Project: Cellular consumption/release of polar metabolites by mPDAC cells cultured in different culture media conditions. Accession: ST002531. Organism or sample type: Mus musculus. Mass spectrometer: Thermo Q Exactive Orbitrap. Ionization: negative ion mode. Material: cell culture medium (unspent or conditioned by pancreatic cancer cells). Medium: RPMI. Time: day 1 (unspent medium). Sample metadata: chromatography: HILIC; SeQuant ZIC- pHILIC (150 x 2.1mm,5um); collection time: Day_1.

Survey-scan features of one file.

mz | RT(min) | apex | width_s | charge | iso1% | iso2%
279.083 | 10.44 | 2.5e4 | 11 | - | - | -
301.904 | 10.44 | 2.5e4 | 23 | - | - | -
206.075 | 10.44 | 2.3e4 | 15 | - | - | -
115.975 | 10.44 | 2.2e4 | 18 | - | - | -
108.137 | 10.44 | 2.0e4 | 23 | - | - | -
151.081 | 10.46 | 1.7e5 | 7 | - | - | -
193.046 | 10.46 | 1.5e5 | 11 | - | - | -
168.029 | 10.46 | 1.0e5 | 13 | - | - | -
521.152 | 10.46 | 6.5e4 | 8 | - | - | -
332.181 | 10.46 | 6.1e4 | 9 | - | - | -
213.039 | 10.46 | 5.1e4 | 14 | - | - | -
351.027 | 10.46 | 3.6e4 | 5 | - | - | -
227.130 | 10.46 | 3.1e4 | 20 | - | - | -
115.956 | 10.46 | 3.0e4 | 25 | - | - | -
464.244 | 10.46 | 2.8e4 | 12 | - | - | -
146.063 | 10.46 | 2.8e4 | 12 | - | - | -
340.996 | 10.46 | 2.6e4 | 24 | - | - | -
307.117 | 10.46 | 2.6e4 | 5 | - | - | -
115.992 | 10.46 | 2.5e4 | 11 | - | - | -
98.827 | 10.46 | 2.5e4 | 20 | - | - | -
340.650 | 10.46 | 2.2e4 | 23 | - | - | -
269.129 | 10.48 | 1.8e5 | 11 | - | - | -
193.066 | 10.48 | 1.3e5 | 26 | - | - | -
196.054 | 10.48 | 4.2e4 | 9 | - | - | -
151.045 | 10.49 | 2.1e5 | 9 | - | - | -
165.051 | 10.49 | 1.7e5 | 12 | - | - | -
174.090 | 10.49 | 3.2e4 | 12 | - | - | -
311.171 | 10.49 | 2.7e4 | 32 | - | - | -
245.160 | 10.49 | 2.7e4 | 19 | - | - | -
123.989 | 10.49 | 2.5e4 | 7 | - | - | -
107.594 | 10.49 | 2.3e4 | 33 | - | - | -
173.090 | 10.49 | 2.3e4 | 48 | - | - | -
95.985 | 10.49 | 2.1e4 | 37 | - | - | -
310.098 | 10.51 | 2.0e5 | 7 | - | - | -
256.022 | 10.51 | 9.9e4 | 13 | - | - | -
154.052 | 10.51 | 8.7e4 | 12 | - | - | -
288.115 | 10.51 | 8.3e4 | 8 | - | - | -
255.068 | 10.51 | 6.0e4 | 12 | - | - | -
132.024 | 10.51 | 5.2e4 | 7 | - | - | -
334.000 | 10.51 | 5.0e4 | 11 | - | - | -
